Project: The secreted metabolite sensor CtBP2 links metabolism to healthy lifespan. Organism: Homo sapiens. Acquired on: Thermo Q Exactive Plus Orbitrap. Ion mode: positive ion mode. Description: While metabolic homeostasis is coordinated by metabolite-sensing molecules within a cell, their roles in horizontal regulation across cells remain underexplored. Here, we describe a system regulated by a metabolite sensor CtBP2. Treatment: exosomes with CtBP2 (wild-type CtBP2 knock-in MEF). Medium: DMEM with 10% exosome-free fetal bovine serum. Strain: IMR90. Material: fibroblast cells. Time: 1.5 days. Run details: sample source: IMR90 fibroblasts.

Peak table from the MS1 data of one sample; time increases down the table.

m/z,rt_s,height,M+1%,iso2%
113.060,166,1.4e4,-,-
83.085,167,1.5e4,-,-
74.096,169,6.0e4,-,-
118.086,170,1.3e5,-,-
224.128,170,2.1e4,-,-
69.112,170,2.0e4,-,-
169.086,171,1.2e4,-,-
113.060,171,1.4e4,-,-
99.044,171,1.3e4,-,-
77.023,172,1.8e4,-,-
167.013,173,3.4e4,-,-
141.091,176,1.7e4,-,-
169.086,176,1.2e4,-,-
182.995,178,1.3e4,-,-
624.033,180,2.2e4,-,-
141.091,180,1.6e4,-,-
169.086,180,1.3e4,-,-
118.086,181,1.3e5,-,-
132.958,181,1.8e4,-,-
113.060,181,1.3e4,-,-
69.113,181,6.1e4,-,-
141.091,182,1.7e4,-,-
118.086,184,1.3e5,-,-
69.113,184,6.0e4,-,-
73.065,184,5.0e4,-,-
69.112,185,1.8e4,-,-
118.086,185,1.2e5,-,-
168.979,185,5.4e4,-,-
146.974,185,3.2e4,-,-
132.958,185,2.4e4,-,-
136.953,185,1.9e4,-,-
182.958,185,1.4e4,-,-
180.979,185,1.4e4,-,-
170.980,185,1.3e4,-,-
113.060,187,1.5e4,-,-
403.232,187,1.2e4,-,-
115.075,188,1.7e4,-,-
99.044,189,1.2e4,-,-
205.143,190,2.1e4,-,-
87.080,191,4.0e4,-,-
103.075,191,1.4e4,-,-
169.086,191,1.2e4,-,-
118.086,192,1.2e5,-,-
181.987,192,3.1e4,-,-
69.113,192,6.1e4,-,-
141.091,193,1.7e4,-,-
73.065,193,4.9e4,-,-
627.193,195,1.2e5,-,-
669.174,195,1.1e5,-,-
753.134,195,1.1e5,-,-
837.094,195,9.3e4,-,-
795.115,195,9.0e4,-,-
711.154,195,7.6e4,-,-
879.076,195,5.3e4,-,-
585.213,195,5.0e4,-,-
795.280,195,4.9e4,43,-
78.960,195,3.2e4,-,-
878.909,195,2.0e4,-,-
149.002,195,2.0e4,-,-
74.295,195,2.0e4,-,-
302.368,195,1.5e4,-,-
119.906,195,1.5e4,-,-
279.971,195,1.4e4,-,-
126.058,195,1.4e4,-,-
83.624,195,1.3e4,-,-
713.650,195,1.3e5,-,-
712.153,195,1.1e5,57,24
670.173,195,1.1e5,60,18
851.253,195,9.9e4,32,20
628.192,195,9.9e4,44,-
796.114,195,9.8e4,62,33
879.240,195,9.6e4,-,-
838.094,195,9.4e4,80,36
754.133,195,8.9e4,74,44
60.524,195,8.0e4,-,-
823.266,195,7.5e4,-,-
880.075,195,6.9e4,57,55
879.907,195,6.2e4,-,-
823.933,195,5.8e4,38,-
586.212,195,5.4e4,47,-
881.239,195,4.0e4,235,-
851.587,195,3.0e4,218,-
825.266,195,2.3e4,109,-
741.634,195,1.4e4,-,-
600.693,195,1.4e4,-,-
69.742,195,1.3e4,-,-
378.804,196,1.3e5,8,-
714.649,196,1.0e5,-,-
824.599,196,5.8e4,44,-
795.946,196,2.6e4,80,-
79.990,196,1.6e4,-,-
488.780,196,1.3e4,-,-
604.699,196,1.3e4,-,-
570.705,196,1.3e4,-,-
629.690,196,9.3e4,-,-
572.741,196,1.6e4,-,-
325.177,196,1.2e4,-,-
436.777,197,3.2e4,-,-
352.815,197,2.9e4,-,-
429.239,197,2.5e4,31,-
